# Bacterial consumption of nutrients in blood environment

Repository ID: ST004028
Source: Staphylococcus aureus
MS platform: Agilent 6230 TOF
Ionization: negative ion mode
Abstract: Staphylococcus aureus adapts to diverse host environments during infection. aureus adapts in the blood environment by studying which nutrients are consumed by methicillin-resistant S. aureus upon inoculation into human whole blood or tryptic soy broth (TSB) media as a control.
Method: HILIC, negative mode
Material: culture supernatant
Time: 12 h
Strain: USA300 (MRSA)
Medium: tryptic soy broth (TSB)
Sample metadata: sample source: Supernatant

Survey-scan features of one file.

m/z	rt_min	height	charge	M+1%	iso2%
529.126	2.72	6.3e3	-	-	-
1037.978	2.72	5.8e3	-	-	-
759.367	2.72	5.6e3	-	-	-
665.164	2.72	5.3e3	-	-	-
279.040	2.72	5.3e3	-	-	-
789.941	2.74	2.1e4	1	17	-
523.090	2.74	1.3e4	-	-	-
1053.874	2.74	1.2e4	1	26	-
1007.879	2.74	8.1e3	-	-	-
540.170	2.74	7.9e3	-	-	-
1009.161	2.74	7.8e3	-	-	-
499.136	2.74	5.9e3	-	-	-
133.923	2.76	2.3e4	-	-	-
911.184	2.76	2.3e4	1	34	-
146.922	2.76	2.1e4	-	-	-
612.158	2.76	1.5e4	1	32	-
691.964	2.76	1.4e4	1	20	-
356.072	2.76	1.3e4	-	-	-
625.224	2.76	1.1e4	1	34	-
388.067	2.76	1.1e4	-	-	-
337.054	2.76	1.0e4	-	-	-
115.920	2.77	4.0e4	-	-	-
424.112	2.77	2.1e4	-	-	-
474.030	2.77	1.7e4	-	-	-
522.091	2.77	9.2e3	-	-	-
933.167	2.77	7.0e3	-	-	-
791.228	2.77	6.5e3	-	-	-
393.074	2.79	1.7e4	-	-	-
124.998	2.79	1.5e4	-	-	-
1031.144	2.79	1.1e4	1	39	-
567.181	2.79	9.3e3	-	-	-
130.927	2.79	9.1e3	-	-	-
453.996	2.79	8.8e3	-	-	-
909.901	2.79	8.2e3	-	-	-
504.054	2.79	6.6e3	-	-	-
248.038	2.79	5.5e3	-	-	-
400.075	2.81	3.8e4	-	-	-
142.928	2.81	2.8e4	-	-	-
813.210	2.81	2.1e4	1	44	-
426.106	2.81	1.5e4	-	-	-
568.265	2.81	1.0e4	-	-	-
1129.120	2.81	8.7e3	-	-	-
171.009	2.81	8.0e3	-	-	-
588.253	2.81	5.6e3	-	-	-
113.933	2.81	5.5e3	-	-	-
595.272	2.82	4.1e4	1	39	12
376.054	2.82	1.0e4	-	-	-
715.232	2.82	9.1e3	1	42	-
496.013	2.82	6.2e3	-	-	-
370.044	2.84	3.3e4	-	-	-
1055.891	2.84	3.1e4	-	-	-
513.194	2.84	1.5e4	-	-	-
495.088	2.84	9.7e3	-	-	-
338.074	2.84	9.6e3	-	-	-
582.282	2.84	9.2e3	-	-	-
514.187	2.84	7.2e3	-	-	-
192.022	2.86	4.0e4	-	-	-
294.066	2.86	3.4e4	-	-	-
385.135	2.86	2.9e4	1	25	-
406.075	2.86	2.9e4	-	-	-
485.124	2.86	1.7e4	-	-	-
215.032	2.86	1.6e4	-	-	-
455.112	2.86	1.4e4	-	-	-
554.180	2.86	1.3e4	-	-	-
426.159	2.86	1.0e4	-	-	-
593.988	2.86	8.6e3	-	-	-
428.119	2.86	7.6e3	-	-	-
240.997	2.86	7.1e3	-	-	-
356.014	2.86	6.8e3	-	-	-
811.923	2.86	6.3e3	-	-	-
527.243	2.86	6.3e3	-	-	-
617.249	2.86	6.3e3	-	-	-
326.134	2.86	6.1e3	-	-	-
554.246	2.86	5.8e3	-	-	-
610.142	2.86	5.8e3	-	-	-
126.995	2.86	5.4e3	-	-	-
111.005	2.86	5.2e3	-	-	-
271.990	2.87	2.7e4	-	-	-
652.799	2.87	2.1e4	-	-	-
395.060	2.87	1.8e4	-	-	-
308.087	2.87	1.2e4	-	-	-
154.966	2.87	1.2e4	-	-	-
674.781	2.87	1.0e4	-	-	-
319.088	2.87	9.3e3	-	-	-
180.979	2.87	7.7e3	-	-	-
772.758	2.87	7.4e3	-	-	-
138.859	2.87	7.0e3	-	-	-
372.038	2.87	6.4e3	-	-	-
362.110	2.87	5.7e3	-	-	-
445.094	2.87	5.3e3	-	-	-
434.863	2.89	2.3e4	-	-	-
312.059	2.89	1.3e4	-	-	-
1057.902	2.89	1.2e4	-	-	-
231.931	2.89	1.1e4	-	-	-
495.095	2.89	8.2e3	-	-	-
462.172	2.89	6.8e3	-	-	-
381.116	2.89	6.3e3	-	-	-
539.137	2.89	5.7e3	-	-	-
1103.104	2.89	5.4e3	-	-	-
226.013	2.89	5.1e3	-	-	-
765.210	2.91	3.1e4	1	35	-
216.927	2.91	2.2e4	-	-	-
709.243	2.91	1.9e4	1	40	-
554.822	2.91	1.8e4	-	-	-
295.065	2.91	9.1e3	-	-	-
1005.127	2.91	9.1e3	1	41	-
173.009	2.91	8.7e3	-	-	-
295.012	2.91	6.6e3	-	-	-
169.833	2.91	5.3e3	-	-	-
214.082	2.91	5.3e3	-	-	-
246.064	2.92	2.7e4	-	-	-
137.967	2.92	2.0e4	-	-	-
234.036	2.92	1.6e4	-	-	-
248.058	2.92	1.0e4	-	-	-
371.049	2.92	9.8e3	-	-	-
515.134	2.92	8.5e3	-	-	-
252.055	2.92	5.9e3	-	-	-
313.047	2.92	5.4e3	-	-	-
611.266	2.94	3.0e4	1	39	-
885.169	2.94	1.6e4	1	34	-
83.975	2.94	1.5e4	-	-	-
456.845	2.94	1.3e4	-	-	-
1007.445	2.94	5.3e3	-	-	-
787.193	2.96	2.1e4	1	30	-
279.048	2.96	1.7e4	-	-	-
336.886	2.96	1.6e4	-	-	-
193.025	2.96	1.3e4	-	-	-
689.217	2.96	1.3e4	1	34	-
907.150	2.96	9.9e3	-	-	-
576.804	2.96	9.4e3	-	-	-
516.147	2.96	8.3e3	-	-	-
427.088	2.96	8.0e3	-	-	-
314.055	2.96	7.4e3	-	-	-
184.986	2.96	6.5e3	-	-	-
126.997	2.96	5.2e3	-	-	-
601.142	2.97	9.2e3	-	-	-
252.907	2.97	9.0e3	-	-	-
496.145	2.97	6.8e3	-	-	-
84.976	2.97	6.0e3	-	-	-
570.150	2.97	5.7e3	-	-	-
1027.105	2.97	5.4e3	-	-	-
232.943	2.97	5.4e3	-	-	-
249.964	2.99	1.0e4	-	-	-
417.075	2.99	1.0e4	-	-	-
809.174	2.99	8.3e3	-	-	-
644.285	2.99	7.9e3	-	-	-
328.184	2.99	7.1e3	-	-	-
397.086	2.99	5.8e3	-	-	-
111.007	2.99	5.6e3	-	-	-
298.044	3.01	2.7e4	-	-	-
236.044	3.01	2.5e4	-	-	-
124.954	3.01	1.3e4	-	-	-
580.201	3.01	1.1e4	-	-	-
512.107	3.01	8.4e3	-	-	-
210.036	3.01	5.3e3	-	-	-
526.133	3.02	1.0e4	-	-	-
362.026	3.02	9.8e3	-	-	-
496.239	3.02	9.3e3	-	-	-
914.303	3.02	8.7e3	-	-	-
244.067	3.02	7.1e3	-	-	-
571.245	3.02	6.9e3	-	-	-
418.004	3.02	6.9e3	-	-	-
81.978	3.04	4.0e4	-	-	-
441.102	3.04	2.4e4	-	-	-
659.952	3.04	2.2e4	1	17	-
308.095	3.04	1.3e4	-	-	-
681.934	3.04	1.2e4	-	-	-
545.118	3.04	1.0e4	-	-	-
456.154	3.04	8.3e3	-	-	-
237.078	3.04	8.2e3	-	-	-
200.066	3.04	7.6e3	-	-	-
556.147	3.04	5.5e3	-	-	-
539.993	3.06	2.4e4	-	-	-
561.975	3.06	2.1e4	-	-	-
463.999	3.06	1.5e4	-	-	-
564.207	3.06	1.3e4	1	37	-
540.153	3.06	1.3e4	-	-	-
395.092	3.06	1.2e4	-	-	-
689.088	3.06	1.2e4	-	-	-
779.912	3.06	9.7e3	-	-	-
471.112	3.06	9.7e3	-	-	-
211.029	3.06	9.5e3	-	-	-
483.224	3.06	8.9e3	-	-	-
350.040	3.06	8.5e3	-	-	-
504.153	3.06	6.7e3	-	-	-
486.166	3.06	5.8e3	-	-	-
581.203	3.06	5.4e3	-	-	-
366.031	3.06	5.4e3	-	-	-
466.228	3.07	1.2e4	1	41	-
402.001	3.07	1.1e4	-	-	-
434.142	3.07	1.0e4	-	-	-
801.894	3.07	8.2e3	-	-	-
426.133	3.07	8.2e3	-	-	-
556.142	3.07	5.2e3	-	-	-
264.940	3.09	1.0e4	-	-	-
518.200	3.09	1.0e4	-	-	-
672.182	3.09	6.6e3	-	-	-
523.091	3.09	5.2e3	-	-	-
482.223	3.11	2.4e4	-	-	-
583.957	3.11	1.3e4	-	-	-
